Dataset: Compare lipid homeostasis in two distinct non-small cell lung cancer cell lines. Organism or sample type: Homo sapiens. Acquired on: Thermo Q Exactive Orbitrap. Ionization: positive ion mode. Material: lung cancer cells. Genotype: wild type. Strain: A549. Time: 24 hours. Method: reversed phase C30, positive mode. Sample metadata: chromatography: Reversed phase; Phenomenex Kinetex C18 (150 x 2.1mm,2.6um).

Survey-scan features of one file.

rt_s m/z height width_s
62 262.2279 9.7e5 3
62 509.8485 9.1e5 2
62 247.2170 6.1e5 3
62 484.8280 6.0e5 1
62 293.2701 5.6e5 3
62 279.2544 5.3e5 3
62 225.2075 5.0e5 3
62 290.2591 4.9e5 3
62 221.2014 4.9e5 3
62 219.1858 4.5e5 3
62 249.2326 3.4e5 3
62 542.8867 3.2e5 3
62 281.2700 2.9e5 3
62 517.7785 2.6e5 1
62 235.1806 2.6e5 3
62 238.2279 2.2e5 3
62 237.1963 2.2e5 3
62 265.2388 2.1e5 3
62 236.2122 2.0e5 3
62 208.1810 1.9e5 2
62 579.9281 4.5e5 6
62 272.1381 2.5e5 2
62 560.8975 2.4e5 15
62 500.8397 2.2e5 13
62 253.1913 2.1e5 3
62 260.0906 1.9e5 30
94 210.1967 7.7e5 26
96 430.2253 8.0e5 10
97 245.1530 5.2e5 10
97 358.2435 2.6e5 10
97 704.3295 2.2e5 10
97 388.1781 1.8e5 10
98 580.3233 1.0e6 11
98 239.1489 9.4e5 15
98 344.2280 8.2e5 14
98 432.2806 7.9e5 13
98 786.3547 6.8e5 11
98 372.2592 6.1e5 16
98 957.4118 5.6e5 10
98 300.2018 5.3e5 15
98 638.3650 5.1e5 11
98 535.2655 4.6e5 15
98 772.3389 4.6e5 10
98 518.3539 3.0e5 11
98 564.3596 2.8e5 10
98 659.2713 2.4e5 10
98 297.1907 2.3e5 10
98 758.3230 1.9e5 10
98 348.0756 1.9e5 10
99 402.1939 9.3e5 11
99 393.1335 7.0e5 11
99 587.2665 6.1e5 11
99 971.4275 5.9e5 9
99 370.0577 4.7e5 11
99 615.2920 4.7e5 20
99 208.0614 3.8e5 10
99 943.3958 3.0e5 9
99 460.3118 3.0e5 11
99 314.2173 2.7e5 11
99 444.2415 2.7e5 10
99 253.1646 2.6e5 11
99 504.3380 2.2e5 10
99 324.9998 2.2e5 10
99 800.3703 1.8e5 9
100 388.2541 8.4e5 14
100 328.2330 7.2e5 17
100 217.1217 2.3e5 10
100 562.3800 2.0e5 10
100 283.1751 9.3e5 16
100 476.3069 5.9e5 14
100 311.2063 4.5e5 16
100 520.3332 4.1e5 11
100 474.3276 4.0e5 15
100 327.2013 3.6e5 11
100 934.3357 2.3e5 9
101 416.2855 4.9e5 15
101 508.9783 4.9e5 9
101 404.9404 4.7e5 10
101 763.2785 3.8e5 9
101 578.2062 3.8e5 9
101 948.3515 3.2e5 9
101 620.4218 2.6e5 10
101 566.9369 1.8e5 7
103 242.9442 3.7e5 14
103 462.8991 3.1e5 7
103 522.8548 2.0e5 6
103 516.3565 1.9e5 9
103 406.9370 1.8e5 8
104 300.9026 3.8e5 10
104 302.8996 2.8e5 7
104 360.8582 2.7e5 7
104 567.3900 2.5e5 9
105 727.5001 4.7e5 3
106 559.3921 1.1e6 6
106 626.4423 9.4e5 4
106 639.4472 8.8e5 5
106 610.4257 8.7e5 5
106 668.4683 8.2e5 6
106 603.4174 8.2e5 7
106 719.1687 8.2e5 5
106 530.3721 8.1e5 4
106 749.0257 7.9e5 4
106 738.5153 7.9e5 5
106 486.3456 7.8e5 5
106 488.3431 7.7e5 14
106 712.4957 7.6e5 5
106 709.1642 7.6e5 4
106 683.4733 7.3e5 5
106 607.0953 7.2e5 6
106 794.5469 7.2e5 5
106 581.4049 6.7e5 8
106 756.5246 6.4e5 3
106 430.3013 6.2e5 15
106 735.0097 6.1e5 5
106 654.4522 5.9e5 6
106 625.4314 5.7e5 7
106 736.5058 5.7e5 10
106 799.5602 5.7e5 5
106 634.4377 5.6e5 12
106 753.1913 5.6e5 5
106 267.1804 5.4e5 15
106 705.9883 5.4e5 6
106 479.3374 5.3e5 4
106 552.3843 5.3e5 8
106 597.7535 5.3e5 5
106 757.8627 5.1e5 7
106 787.5492 5.1e5 6
106 661.9620 5.1e5 5
106 457.3245 5.1e5 6
106 501.3500 5.0e5 9
106 348.3260 5.0e5 10
106 632.9415 5.0e5 6
106 764.0315 4.9e5 6
106 574.3983 4.7e5 8
106 568.4004 4.5e5 7
106 647.4443 4.5e5 8
106 767.8693 4.5e5 3
106 762.8679 4.5e5 7
106 968.6738 4.1e5 6
106 937.6555 4.0e5 5
106 676.9674 3.9e5 5
106 750.0140 3.7e5 3
106 678.4641 3.6e5 15
106 593.3073 3.4e5 15
106 747.8593 3.4e5 4
106 545.3761 3.4e5 13
106 896.6158 3.0e5 5
107 762.5383 1.2e6 5
107 662.4696 1.2e6 6
107 763.5301 1.2e6 5
107 400.2906 1.2e6 10
107 777.5442 1.1e6 5
107 604.4274 1.1e6 7
107 544.3880 1.1e6 5
107 502.3588 1.1e6 9
107 546.3853 1.0e6 8
107 806.5647 1.0e6 4
107 648.4539 1.0e6 5
107 706.4955 1.0e6 6
107 791.5606 1.0e6 6
107 595.4213 1.0e6 4
107 566.4005 1.0e6 5
107 444.3169 9.7e5 12
107 621.7713 9.4e5 5
107 624.4426 9.0e5 5
107 653.4637 8.9e5 5
107 697.4897 8.7e5 6
107 655.7940 8.7e5 5
107 821.5718 8.6e5 5
107 726.5111 8.6e5 4
107 223.1541 8.6e5 8
107 694.4881 8.6e5 5
107 755.5320 8.5e5 5
107 650.4616 8.5e5 5
107 675.1414 8.4e5 5
107 537.3791 8.4e5 6
107 515.3663 8.2e5 6
107 689.8173 8.1e5 5
107 741.5161 8.1e5 5
107 645.7904 8.0e5 4
107 670.4697 8.0e5 6
107 813.5748 7.9e5 5
107 704.8266 7.8e5 5
107 641.1187 7.8e5 6
107 692.4797 7.8e5 7
107 690.9838 7.8e5 5
107 590.4115 7.7e5 10
107 592.4197 7.7e5 6
107 750.5217 7.7e5 7
107 723.8403 7.7e5 6
107 770.5389 7.6e5 4
107 679.8132 7.6e5 5
107 684.4837 7.6e5 5
107 611.7674 7.6e5 4
107 631.1146 7.5e5 5
107 386.2748 7.4e5 16
107 582.4161 7.3e5 5
107 522.3745 7.3e5 5
107 733.8457 7.2e5 5
107 675.9786 7.2e5 4
107 808.5638 7.1e5 6
107 289.1620 7.1e5 7
107 743.1874 7.1e5 4
107 665.1373 7.1e5 5
107 675.8077 6.9e5 5
107 508.3588 6.9e5 7
107 842.5962 6.8e5 4
107 493.3533 6.7e5 4
107 245.1359 6.7e5 6
107 636.4464 6.7e5 6
107 879.6139 6.5e5 4
107 597.0921 6.5e5 5
107 828.5807 6.5e5 5
107 720.0047 6.5e5 5
107 713.8359 6.4e5 6
107 617.1006 6.3e5 5
107 577.7444 6.3e5 5
107 573.0727 6.2e5 4
107 864.6081 6.2e5 4
107 587.7484 6.2e5 4
107 699.1606 6.1e5 4
107 631.7767 6.0e5 6
107 268.2118 5.8e5 10
107 631.9522 5.8e5 4
107 646.9572 5.7e5 4
107 820.5822 5.7e5 5
107 728.5105 5.7e5 6
107 655.1337 5.6e5 4
107 312.2379 5.6e5 15
107 772.5367 5.5e5 5
107 532.3695 5.5e5 15
107 901.6272 5.5e5 4
107 563.0695 5.4e5 5
107 669.8094 5.4e5 5
107 872.6097 5.4e5 4
107 635.7866 5.3e5 5
107 866.6053 5.3e5 5
107 924.6468 5.2e5 5
107 908.6368 5.1e5 5
107 602.7578 5.1e5 5
107 886.6214 5.0e5 4
107 500.3611 5.0e5 5
107 464.3327 5.0e5 6
107 807.5594 4.9e5 7
107 347.2040 4.9e5 8
107 392.2335 4.8e5 5
107 704.1666 4.7e5 6
107 543.7222 4.7e5 4
107 893.6293 4.7e5 4
107 281.1958 4.5e5 12
107 852.5896 4.5e5 6
107 471.3401 4.4e5 7
107 915.6417 4.4e5 4
107 553.7259 4.3e5 5
107 923.6419 4.3e5 6
107 303.1778 4.3e5 8
107 910.6315 4.2e5 5
107 583.0764 4.2e5 4
107 705.1589 4.2e5 8
107 339.2377 4.2e5 9
107 325.2211 4.1e5 13
107 777.8750 4.1e5 5
107 733.1836 4.1e5 3
107 974.6770 3.9e5 3
107 606.4343 3.9e5 7
107 838.5727 3.7e5 4
107 782.5445 3.7e5 3
107 212.1646 3.7e5 8
107 752.5295 3.5e5 4
107 563.7287 3.4e5 4
107 982.6876 3.4e5 4
107 317.1935 3.3e5 6
107 261.1308 3.3e5 10
107 708.5037 3.2e5 6
107 305.1570 3.2e5 13
107 578.7391 3.1e5 4
107 428.2858 3.0e5 9
107 657.5934 3.0e5 12
107 414.3063 1.2e6 10
107 516.3744 1.2e6 8
107 618.4438 1.1e6 7
107 587.4244 1.1e6 6
107 718.5127 1.0e6 7
107 711.5062 9.3e5 5
107 740.5275 8.9e5 5
107 616.4431 8.8e5 6
107 784.5529 8.3e5 6
107 682.4852 7.8e5 6
107 769.5481 7.7e5 6
107 529.3819 7.6e5 5
107 835.5867 7.6e5 5
107 580.4170 7.5e5 6
107 356.2642 7.3e5 9
107 601.7639 6.8e5 5
107 551.3956 6.6e5 6
107 548.3938 6.1e5 5
107 660.9741 6.0e5 5
107 342.2486 5.9e5 16
107 798.5701 5.6e5 6
107 621.1109 5.5e5 4
107 609.4376 5.4e5 6
107 857.6006 5.3e5 6
107 625.7831 5.1e5 3
107 865.5998 4.9e5 4
107 665.6559 4.9e5 10
107 871.6166 4.8e5 4
107 843.5887 4.7e5 6
107 289.2484 4.6e5 5
107 717.6142 4.5e5 20
107 512.3012 4.4e5 13
107 227.2118 4.3e5 8
107 568.0757 4.0e5 5
107 442.3017 3.9e5 10
107 930.6484 3.9e5 5
107 273.1672 3.9e5 5
107 259.1537 3.8e5 13
107 405.2462 3.7e5 9
107 456.3172 3.7e5 10
107 346.3104 3.6e5 12
107 397.3062 3.6e5 6
107 295.2115 3.4e5 8
107 398.2747 3.4e5 6
107 683.6103 3.2e5 13
107 333.1884 3.2e5 13
107 837.0784 3.1e5 4
107 500.3434 3.0e5 8
107 486.3275 3.0e5 8
107 553.0661 3.0e5 5
107 384.2591 2.8e5 10
108 361.2214 1.1e6 13
108 574.4169 9.3e5 10
108 472.3481 9.0e5 12
108 747.5347 8.1e5 6
108 638.4591 8.0e5 5
108 214.1802 7.2e5 14
108 645.4665 6.8e5 6
108 667.4804 6.6e5 6
108 558.4029 6.3e5 7
108 674.4861 5.7e5 8
108 370.2798 5.6e5 13
108 776.5557 5.5e5 5
108 383.2040 4.9e5 9
108 565.4113 4.1e5 7
108 754.5438 4.0e5 7
108 536.3905 3.6e5 7
108 849.6027 3.5e5 5
108 478.3483 3.5e5 5
109 725.5221 5.8e5 6
109 696.5013 5.5e5 7
109 594.4329 3.5e5 7
109 616.9490 3.0e5 5
109 309.2269 2.5e5 8
110 732.6615 8.3e5 10
110 428.3219 7.0e5 13
110 530.3901 7.0e5 13
110 543.3980 4.6e5 7
110 623.4539 4.1e5 5
110 418.2436 3.8e5 9
110 732.5286 3.4e5 5
110 652.4749 3.3e5 7
110 806.0778 3.0e5 4
110 301.0752 2.9e5 7
110 485.3556 2.5e5 9
110 514.3591 2.2e5 9
110 774.7083 2.1e5 3
111 486.3637 5.6e5 14
111 403.2324 5.1e5 19
111 588.4333 4.7e5 14
111 703.5082 4.7e5 7
111 250.1777 4.1e5 8
111 690.5013 3.9e5 11
111 681.4967 3.3e5 4
111 601.4404 3.2e5 8
111 446.2749 2.9e5 11
111 326.2535 2.6e5 9
111 261.1096 2.5e5 6
111 811.7039 2.4e5 7
111 783.5641 2.4e5 7
111 760.6649 2.3e5 6
111 630.4622 2.2e5 8
111 762.6722 2.1e5 9
111 329.1595 1.9e5 12
111 557.2473 1.9e5 4
112 745.6573 2.9e5 11
112 418.2228 2.1e5 8
112 292.1750 1.9e5 4
113 387.1802 8.6e5 10
113 237.0830 6.2e5 32
113 231.0933 4.3e5 12
113 646.4759 3.6e5 15
113 225.1457 2.4e5 8
113 707.6061 2.2e5 8
113 310.2357 2.0e5 9
114 579.4264 1.9e5 12
114 710.5174 1.9e5 6
114 271.2201 1.8e5 29
114 659.4821 1.8e5 10
114 384.2954 5.8e5 16
114 544.4058 4.4e5 14
114 211.1693 2.7e5 10
